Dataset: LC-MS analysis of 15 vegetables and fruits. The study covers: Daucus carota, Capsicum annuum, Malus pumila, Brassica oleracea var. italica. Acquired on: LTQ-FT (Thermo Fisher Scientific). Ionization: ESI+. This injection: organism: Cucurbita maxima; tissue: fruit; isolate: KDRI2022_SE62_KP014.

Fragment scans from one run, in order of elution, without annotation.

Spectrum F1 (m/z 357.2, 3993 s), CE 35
dominant (60-100%): [339.3]
minor (5-25%): [321.2]
trace (0-5%): [175.0,199.0,208.9,245.2,257.1,263.2,265.0,269.1,283.2,303.2,315.1,315.8,323.0,333.8]

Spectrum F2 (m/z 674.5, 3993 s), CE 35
dominant (60-100%): [585.3,656.1]
major (25-60%): [381.5,491.2,625.4,656.7,657.3]
minor (5-25%): [336.1,362.3,395.3,411.4,497.3,568.0,583.9,612.3,638.2,639.2,654.3]

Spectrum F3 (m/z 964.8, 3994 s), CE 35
dominant (60-100%): [614.8,945.9]
major (25-60%): [681.8,928.0]
minor (5-25%): [803.6]

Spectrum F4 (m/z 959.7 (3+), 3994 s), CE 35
dominant (60-100%): [492.0,542.3,877.3,940.7,959.6]
major (25-60%): [462.3,565.6,922.9,941.6]

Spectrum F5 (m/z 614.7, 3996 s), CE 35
dominant (60-100%): [584.7,595.9,597.0]
major (25-60%): [394.8,396.1,448.6,469.0,481.4,556.3]
minor (5-25%): [215.1,307.2,424.2,492.9,499.7,528.4,532.0,572.5,583.4]

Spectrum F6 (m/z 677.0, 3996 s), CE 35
dominant (60-100%): [643.9,659.3]
major (25-60%): [415.9,423.9,425.6,547.2,592.0,633.4,641.6,658.1,676.9]
minor (5-25%): [395.1,445.8,470.4,523.1,552.5,571.2,597.4]

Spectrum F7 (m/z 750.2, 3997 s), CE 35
dominant (60-100%): [453.2,732.6,740.5]
major (25-60%): [457.3,529.2,564.2,587.3,618.2,687.1,694.3,719.7,729.9]
minor (5-25%): [350.9,491.2,497.5,503.2,569.5,586.0]

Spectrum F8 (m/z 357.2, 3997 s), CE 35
dominant (60-100%): [341.2]
minor (5-25%): [251.4,323.1]
trace (0-5%): [121.2,163.2,174.9,197.1,201.0,213.2,233.0,243.3,245.0,274.1,283.5,285.0,310.3,313.1,317.9]

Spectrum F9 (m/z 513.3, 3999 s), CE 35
dominant (60-100%): [351.3,477.4,495.4]
major (25-60%): [230.9,233.8,345.1,362.0,375.4,387.3,415.4,455.1,467.2,481.2,494.7,496.3]
minor (5-25%): [177.0,421.1,432.9]

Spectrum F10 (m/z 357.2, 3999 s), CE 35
dominant (60-100%): [341.2]
minor (5-25%): [313.1,323.4]
trace (0-5%): [135.0,197.2,201.0,230.9,233.3,245.3,247.2,251.3,265.2,269.1,276.1,277.7,317.9,325.2,331.2]

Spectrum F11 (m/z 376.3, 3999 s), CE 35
dominant (60-100%): [358.4,359.2]
major (25-60%): [313.1,327.3,340.3,341.1]
minor (5-25%): [168.9,197.0,237.0,278.3,286.3,288.1,316.1,323.7,330.7,334.9,344.5,345.2]

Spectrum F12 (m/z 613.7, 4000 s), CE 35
dominant (60-100%): [595.5]
major (25-60%): [356.8,411.2,423.2,533.1,541.1]
minor (5-25%): [239.2,265.3,319.5,352.9,385.4,421.2,469.6,546.9,554.5,564.0,567.4,581.4]

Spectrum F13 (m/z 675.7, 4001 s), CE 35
dominant (60-100%): [657.1]
minor (5-25%): [295.2,355.0,385.2,427.4,497.2,519.2,523.1,528.6,590.1,597.0,611.7,614.4,615.5,631.2,639.4,657.8,658.5]

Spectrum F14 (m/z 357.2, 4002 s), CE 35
dominant (60-100%): [341.1]
minor (5-25%): [251.1,323.3]
trace (0-5%): [163.3,197.0,230.0,244.2,247.0,265.2,268.1,270.9,295.5,313.3,315.0,329.1,330.9,341.9,350.8]

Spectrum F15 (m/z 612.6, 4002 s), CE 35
dominant (60-100%): [594.3,595.0]
major (25-60%): [279.0,309.4,351.2,413.0,444.9,468.1,484.9,499.3,506.4,549.6,550.3,555.2,567.1,568.6,576.5,603.7]

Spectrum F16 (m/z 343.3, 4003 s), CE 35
dominant (60-100%): [325.2]
trace (0-5%): [173.0,240.3,301.6,307.2]

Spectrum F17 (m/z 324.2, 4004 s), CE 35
dominant (60-100%): [268.1]
trace (0-5%): [212.1]

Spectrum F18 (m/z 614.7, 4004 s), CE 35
dominant (60-100%): [597.3]
major (25-60%): [385.3,444.0,505.4,553.2,554.5,560.2,573.9,596.3,614.5]
minor (5-25%): [197.2,276.1,349.1,357.2,432.8,509.2,527.9,583.4]

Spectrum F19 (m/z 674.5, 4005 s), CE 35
dominant (60-100%): [615.5]
major (25-60%): [231.0,286.0,336.4,575.9,581.5,629.0,629.8,633.6,657.4]
minor (5-25%): [356.1,418.1,458.0,549.7,593.3,613.8,616.3,655.8]

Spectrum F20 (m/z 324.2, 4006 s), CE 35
dominant (60-100%): [268.1]
trace (0-5%): [212.2,306.2]

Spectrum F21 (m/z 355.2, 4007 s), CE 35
dominant (60-100%): [337.2]
major (25-60%): [313.8]
trace (0-5%): [144.8,147.0,201.0,229.3,239.2,241.2,255.2,261.1,267.1,280.9,296.9,309.2,319.2,327.3,331.3,332.0]

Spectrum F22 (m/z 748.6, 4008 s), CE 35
dominant (60-100%): [309.4,730.3]
major (25-60%): [516.8,715.8]
minor (5-25%): [350.2,491.2,504.1,551.3,576.3,610.0,644.3,691.2,694.9,706.5,717.9,722.8,731.1,739.7]

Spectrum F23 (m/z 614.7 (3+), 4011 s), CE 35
dominant (60-100%): [597.3]
major (25-60%): [283.0,336.1,434.9,452.3,525.1,542.5,551.3,561.1,568.0,570.1,584.1,596.6]
minor (5-25%): [456.0,500.2,547.1,550.0,578.0]

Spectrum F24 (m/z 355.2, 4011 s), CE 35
dominant (60-100%): [337.2]
minor (5-25%): [267.0,313.8,319.3]
trace (0-5%): [187.1,197.3,222.8,225.0,243.3,261.2,269.0,280.9,295.0,297.1,309.5,327.1,329.2,331.8]

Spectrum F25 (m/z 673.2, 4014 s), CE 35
dominant (60-100%): [467.2,592.7,654.4,655.3]
major (25-60%): [312.1,357.2,375.3,436.1,484.5,497.1,506.4,524.1,526.5,534.3,552.1,628.8,637.2,640.8]

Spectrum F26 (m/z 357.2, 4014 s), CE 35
dominant (60-100%): [339.2]
minor (5-25%): [321.3]
trace (0-5%): [135.0,161.0,209.1,212.9,239.0,245.1,263.2,325.2,337.2]

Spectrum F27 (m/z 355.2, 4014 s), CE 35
dominant (60-100%): [337.3]
major (25-60%): [313.7]
trace (0-5%): [182.9,215.0,243.3,252.9,261.2,267.1,273.4,295.2,301.2,308.6,309.5,319.2,323.8,327.2,331.1,332.1]

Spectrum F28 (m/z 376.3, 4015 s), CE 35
dominant (60-100%): [358.0,359.0]
major (25-60%): [327.3,341.2]
minor (5-25%): [210.7,223.0,235.5,255.7,262.1,295.0,299.1,301.0,308.8,313.0,333.3,335.2,340.6,345.3]

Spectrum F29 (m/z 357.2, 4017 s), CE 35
dominant (60-100%): [339.2]
minor (5-25%): [321.3]
trace (0-5%): [175.2,209.2,227.2,245.1,263.2,283.2,293.7,297.1,311.1,315.4,316.0]

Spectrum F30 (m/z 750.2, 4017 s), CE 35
dominant (60-100%): [718.8]
major (25-60%): [499.3,568.2,569.2,632.0,689.4,698.3,731.5,750.5]
minor (5-25%): [220.1,434.9,494.0,555.9,662.6,664.1,675.7,688.3,704.5]
